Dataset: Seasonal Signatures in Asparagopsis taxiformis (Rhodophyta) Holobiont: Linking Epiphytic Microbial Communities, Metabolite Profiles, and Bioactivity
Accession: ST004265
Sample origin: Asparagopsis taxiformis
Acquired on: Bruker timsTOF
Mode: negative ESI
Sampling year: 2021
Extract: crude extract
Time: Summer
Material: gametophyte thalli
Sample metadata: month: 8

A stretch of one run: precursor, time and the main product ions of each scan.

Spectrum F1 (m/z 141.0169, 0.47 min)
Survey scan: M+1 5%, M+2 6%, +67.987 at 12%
mz:140.8718 ab:100

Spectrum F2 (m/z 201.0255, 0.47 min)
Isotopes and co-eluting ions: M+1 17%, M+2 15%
mz:201.0175 ab:100

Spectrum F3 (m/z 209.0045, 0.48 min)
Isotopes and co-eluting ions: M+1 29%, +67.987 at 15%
mz:149.9875 ab:100
mz:126.9015 ab:28
mz:124.9898 ab:23

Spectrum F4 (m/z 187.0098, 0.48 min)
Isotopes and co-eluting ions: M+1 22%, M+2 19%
mz:115.0230 ab:100
mz:142.0057 ab:52
mz:159.0173 ab:52
mz:126.9059 ab:42

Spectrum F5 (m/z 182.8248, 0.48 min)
mz:182.8250 ab:100
mz:180.8262 ab:34
mz:124.9907 ab:6
mz:126.9056 ab:4
mz:141.0181 ab:3
mz:155.9183 ab:3
mz:100.0080 ab:3
mz:126.8968 ab:3
mz:181.0513 ab:2
mz:149.9887 ab:2

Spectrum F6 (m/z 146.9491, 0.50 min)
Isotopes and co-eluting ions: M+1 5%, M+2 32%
mz:146.9487 ab:100
mz:118.9542 ab:91

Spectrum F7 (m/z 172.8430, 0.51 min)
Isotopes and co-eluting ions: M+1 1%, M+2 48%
mz:172.8420 ab:100
mz:128.8936 ab:45
mz:138.0237 ab:10
mz:134.0493 ab:5
mz:111.0984 ab:4

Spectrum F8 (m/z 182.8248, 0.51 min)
mz:182.8249 ab:100
mz:124.9918 ab:17
mz:152.9272 ab:11
mz:138.8781 ab:8

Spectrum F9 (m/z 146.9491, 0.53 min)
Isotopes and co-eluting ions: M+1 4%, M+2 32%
mz:118.9530 ab:100
mz:146.9491 ab:66

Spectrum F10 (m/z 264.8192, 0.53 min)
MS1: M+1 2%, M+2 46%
mz:126.9049 ab:100
mz:220.8292 ab:58

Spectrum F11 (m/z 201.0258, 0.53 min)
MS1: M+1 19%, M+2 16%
mz:157.0351 ab:100
mz:113.0459 ab:40

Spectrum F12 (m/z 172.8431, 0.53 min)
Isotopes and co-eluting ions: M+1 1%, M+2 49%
mz:128.8936 ab:100
mz:172.8428 ab:87
mz:101.0086 ab:15
mz:129.0049 ab:8

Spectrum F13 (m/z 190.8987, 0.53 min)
mz:118.9139 ab:100
mz:120.9119 ab:84
mz:190.8992 ab:19
mz:162.9038 ab:8

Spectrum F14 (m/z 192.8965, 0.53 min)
mz:120.9117 ab:100
mz:118.9139 ab:93
mz:192.8971 ab:31
mz:190.8980 ab:15
mz:164.9019 ab:6
mz:162.9061 ab:4

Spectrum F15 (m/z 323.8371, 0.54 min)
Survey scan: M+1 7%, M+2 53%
mz:126.9055 ab:100
mz:124.0065 ab:53
mz:172.8428 ab:38
mz:174.8410 ab:37
mz:172.9939 ab:36
mz:323.8351 ab:32
mz:186.8597 ab:27
mz:196.8863 ab:26
mz:184.8209 ab:22
mz:149.0703 ab:21
mz:182.8272 ab:20
mz:184.8625 ab:20
mz:160.0142 ab:19
mz:228.8101 ab:19
mz:220.8273 ab:19
mz:230.8134 ab:19
mz:133.9927 ab:18
mz:138.8736 ab:18
mz:218.8316 ab:18
mz:212.8538 ab:16
mz:160.9619 ab:14
mz:262.8189 ab:14
mz:158.9792 ab:14
mz:162.8415 ab:14
mz:148.9893 ab:14
mz:149.9881 ab:14

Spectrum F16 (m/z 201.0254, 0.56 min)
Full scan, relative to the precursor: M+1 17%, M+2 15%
mz:157.0354 ab:100
mz:158.0347 ab:42
mz:201.0233 ab:22

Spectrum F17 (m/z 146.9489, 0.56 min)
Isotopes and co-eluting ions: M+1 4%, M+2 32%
mz:146.9472 ab:100

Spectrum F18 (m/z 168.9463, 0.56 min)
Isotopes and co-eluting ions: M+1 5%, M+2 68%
mz:168.9479 ab:100

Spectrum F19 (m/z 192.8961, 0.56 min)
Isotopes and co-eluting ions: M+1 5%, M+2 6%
mz:120.9114 ab:100
mz:192.8958 ab:13
mz:121.9155 ab:6
mz:164.8994 ab:5

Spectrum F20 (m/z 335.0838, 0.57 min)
mz:141.0054 ab:100
mz:126.9056 ab:83
mz:275.0634 ab:42
mz:101.0252 ab:34
mz:335.0816 ab:25
mz:187.0109 ab:24
mz:172.8357 ab:23
mz:184.8224 ab:23

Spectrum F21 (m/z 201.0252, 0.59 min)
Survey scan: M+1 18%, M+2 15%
mz:157.0349 ab:100
mz:158.0343 ab:30
mz:113.0459 ab:29

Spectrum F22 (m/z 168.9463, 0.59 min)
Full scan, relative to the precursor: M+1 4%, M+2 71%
mz:106.9822 ab:100

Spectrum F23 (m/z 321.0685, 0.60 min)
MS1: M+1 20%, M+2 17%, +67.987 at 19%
mz:126.9031 ab:100
mz:172.8435 ab:58
mz:184.8631 ab:44
mz:192.9628 ab:41
mz:168.0128 ab:39

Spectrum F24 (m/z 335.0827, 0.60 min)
mz:141.0041 ab:100
mz:126.9045 ab:56
mz:201.0233 ab:43
mz:101.0256 ab:35
mz:275.0594 ab:31

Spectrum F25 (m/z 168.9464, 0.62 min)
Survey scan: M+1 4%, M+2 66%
mz:168.9436 ab:100

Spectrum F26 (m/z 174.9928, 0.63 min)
mz:131.0022 ab:100

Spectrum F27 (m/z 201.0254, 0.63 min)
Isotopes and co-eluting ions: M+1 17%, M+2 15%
mz:157.0357 ab:100
mz:113.0447 ab:50
mz:158.0357 ab:40
mz:152.0389 ab:34

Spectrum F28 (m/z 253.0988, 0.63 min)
mz:119.0362 ab:100
mz:113.0255 ab:82
mz:161.0432 ab:61
mz:126.9048 ab:56
mz:175.0581 ab:49
mz:154.9306 ab:43

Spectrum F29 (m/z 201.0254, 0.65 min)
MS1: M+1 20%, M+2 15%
mz:113.0460 ab:100
mz:157.0368 ab:90
mz:158.0388 ab:31

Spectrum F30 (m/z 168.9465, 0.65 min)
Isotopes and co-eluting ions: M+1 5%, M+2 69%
mz:168.9473 ab:100
